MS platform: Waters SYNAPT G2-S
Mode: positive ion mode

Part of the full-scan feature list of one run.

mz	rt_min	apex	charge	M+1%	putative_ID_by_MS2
275.127	4.51	5.3e3	-	-
301.162	4.51	4.3e3	-	-
177.128	4.51	3.9e3	-	-
286.201	4.51	3.7e3	-	-
547.159	4.57	3.6e3	-	-
285.185	4.65	5.7e3	-	-
450.176	4.65	4.0e3	-	-
369.152	4.71	4.3e5	1	15
193.062	4.71	1.9e4	2	15
391.133	4.71	1.6e4	1	18
193.121	4.71	8.6e3	-	-
247.132	4.71	6.4e3	-	-
431.122	4.71	6.0e3	-	-
291.120	4.71	5.5e3	-	-
333.130	4.71	5.4e3	-	-
153.128	4.71	5.3e3	-	-
273.110	4.71	3.8e3	-	-
331.092	4.79	5.7e4	1	16
572.190	4.85	8.4e3	-	-
325.122	4.91	5.4e6	1	18
369.111	4.91	4.4e6	1	18
160.043	4.91	2.2e6	1	6
351.101	4.91	4.9e5	1	15
114.038	4.91	3.0e5	1	5
279.116	4.91	2.9e5	1	14
174.059	4.91	1.9e5	1	7
391.093	4.91	1.4e5	-	-
193.097	4.91	9.5e4	1	9
229.064	4.91	6.5e4	-	-
128.053	4.91	6.4e4	1	7
257.059	4.91	5.1e4	-	-
308.095	4.91	4.0e4	1	18
269.126	4.91	2.6e4	1	14
307.112	4.91	1.9e4	1	13
323.106	4.91	1.6e4	-	-
262.089	4.91	1.4e4	-	-
210.076	4.91	1.4e4	-	-
328.211	4.91	1.0e4	-	-
290.084	4.91	9.6e3	-	-
407.061	4.91	8.3e3	-	-
247.144	4.91	8.1e3	-	-
291.133	4.91	7.0e3	-	-
363.076	4.91	6.9e3	1	18
104.053	4.91	6.7e3	-	-
245.129	4.91	6.6e3	-	-
146.063	4.91	5.9e3	-	-
248.023	4.91	5.8e3	-	-
251.103	4.91	5.7e3	-	-
100.040	4.91	5.3e3	-	-
178.087	4.91	5.0e3	-	-
289.049	4.91	4.7e3	-	-
246.135	4.91	4.1e3	-	-
152.071	4.91	4.0e3	-	-
300.055	4.91	3.9e3	-	-
112.022	4.91	3.6e3	-	-
347.103	4.99	1.4e5	1	14
303.086	5.05	1.2e5	1	15
330.228	5.05	6.0e4	-	-
267.121	5.05	4.6e4	1	12
501.100	5.05	3.2e4	1	23
180.102	5.05	2.6e4	-	-
449.177	5.05	1.0e4	-	-
177.055	5.05	4.9e3	-	-
209.117	5.05	4.3e3	-	-
203.070	5.05	3.9e3	-	-
297.167	5.13	4.6e3	-	-
269.092	5.18	2.7e4	-	-
369.086	5.18	8.0e3	1	23
473.238	5.18	4.3e3	-	-
407.163	5.32	2.1e4	-	-
429.172	5.32	6.3e3	-	-
286.202	5.38	2.0e6	1	14
227.128	5.38	6.6e4	-	-
308.183	5.38	1.5e4	-	-
249.110	5.38	1.4e4	-	-
463.157	5.52	1.4e5	1	21	C21H28NaO10+
151.076	5.52	4.7e4	-	-
247.133	5.52	1.6e4	-	-
265.143	5.52	7.2e3	-	-
170.061	5.60	4.2e4	-	-
497.140	5.60	1.1e4	-	-
371.167	5.73	1.6e5	-	-
295.153	5.73	1.8e4	-	-
277.143	5.73	1.1e4	-	-
393.149	5.73	8.9e3	1	18
195.136	5.73	7.1e3	-	-
345.188	5.73	4.6e3	-	-
325.121	5.79	6.7e4	1	17
286.201	5.79	5.0e4	1	17
385.100	5.79	1.2e4	1	19
403.110	5.79	9.5e3	-	-
130.050	5.79	8.0e3	-	-
545.143	5.79	4.3e3	-	-
269.135	5.79	3.5e3	-	-
425.178	5.85	2.0e4	1	20
328.212	5.85	1.8e4	1	20
207.101	5.85	1.1e4	-	-
486.232	5.85	8.7e3	-	-
249.111	5.85	7.3e3	-	-
163.148	5.85	7.1e3	-	-
125.097	5.85	4.0e3	-	-
189.091	5.85	3.9e3	-	-
203.106	5.85	3.6e3	-	-
537.134	5.93	2.9e5	-	-	C23H25N2O13+
349.237	5.93	6.1e3	-	-
369.152	5.93	5.3e3	-	-
203.070	5.93	3.8e3	-	-
565.261	5.99	5.8e4	1	30	C27H42NaO11+
469.204	5.99	4.2e4	-	-
180.102	5.99	3.7e4	1	13
431.181	5.99	2.9e4	-	-
313.216	5.99	2.3e4	-	-
295.205	5.99	2.2e4	-	-
298.201	5.99	9.5e3	-	-
507.257	5.99	7.8e3	-	-
489.248	5.99	7.1e3	-	-
137.060	5.99	6.0e3	-	-
235.170	5.99	5.0e3	-	-
229.143	5.99	4.7e3	-	-
467.188	5.99	4.6e3	-	-
389.230	5.99	4.6e3	-	-
223.095	5.99	4.2e3	-	-
411.200	5.99	4.0e3	-	-
330.228	6.07	1.9e5	1	16
435.198	6.07	4.4e4	-	-
455.224	6.07	3.8e4	-	-
356.243	6.07	2.1e4	-	-
201.164	6.07	1.6e4	-	-
372.238	6.07	8.4e3	-	-
463.157	6.07	7.9e3	-	-
219.175	6.07	7.7e3	-	-
454.208	6.07	6.7e3	-	-
247.094	6.07	5.5e3	-	-
201.128	6.07	4.2e3	-	-
253.143	6.13	2.7e4	-	-
314.222	6.13	2.2e4	-	-
501.229	6.13	1.5e4	-	-
455.188	6.13	1.4e4	1	24
334.200	6.13	7.4e3	-	-
275.126	6.13	7.0e3	-	-
453.209	6.13	6.8e3	-	-
123.117	6.13	6.4e3	-	-
385.147	6.13	4.6e3	-	-
310.201	6.21	3.5e6	1	17
251.128	6.21	9.4e4	-	-
413.177	6.21	5.1e4	-	-
145.065	6.21	2.1e4	-	-
288.159	6.21	1.7e4	-	-
273.109	6.21	1.2e4	-	-
131.086	6.21	1.1e4	-	-
332.184	6.21	1.0e4	-	-
115.055	6.21	6.2e3	-	-
449.177	6.21	5.4e3	-	-
105.070	6.21	5.3e3	-	-
409.146	6.21	5.2e3	-	-
217.159	6.21	5.0e3	-	-
383.128	6.21	4.8e3	-	-
163.075	6.21	3.7e3	-	-
300.217	6.27	4.1e5	1	19
475.247	6.27	2.9e5	-	-
336.075	6.27	2.1e5	-	-
457.204	6.27	1.8e5	-	-
549.114	6.27	1.0e5	-	-
318.064	6.27	8.4e4	-	-
591.316	6.27	3.1e4	-	-
235.131	6.27	2.0e4	-	-
241.143	6.27	1.8e4	-	-
160.043	6.27	1.7e4	-	-
223.169	6.27	1.6e4	-	-
205.159	6.27	1.1e4	-	-
281.173	6.27	8.6e3	-	-
527.131	6.27	8.3e3	-	-
399.200	6.27	6.1e3	-	-
297.167	6.27	6.0e3	-	-
139.112	6.27	4.6e3	-	-
187.148	6.27	4.2e3	-	-
479.187	6.27	3.9e3	-	-
114.038	6.27	3.8e3	-	-
107.086	6.27	3.5e3	-	-
274.144	6.33	8.9e4	-	-
329.211	6.33	6.1e4	-	-
411.162	6.33	4.3e4	1	21
296.126	6.33	2.1e4	-	-
490.263	6.33	1.7e4	1	28
149.096	6.33	1.2e4	-	-
269.190	6.33	1.0e4	-	-
189.055	6.33	8.3e3	-	-
433.195	6.33	7.2e3	-	-
293.187	6.33	6.5e3	-	-
354.228	6.33	6.4e3	-	-
217.032	6.33	5.9e3	-	-
299.200	6.33	5.6e3	-	-
251.179	6.33	4.8e3	-	-
195.138	6.33	4.6e3	-	-
317.210	6.33	4.3e3	-	-
151.112	6.33	3.6e3	-	-
358.258	6.42	5.9e4	1	22
412.284	6.42	2.8e4	-	-
253.194	6.42	1.9e4	1	20
271.205	6.42	1.7e4	1	21
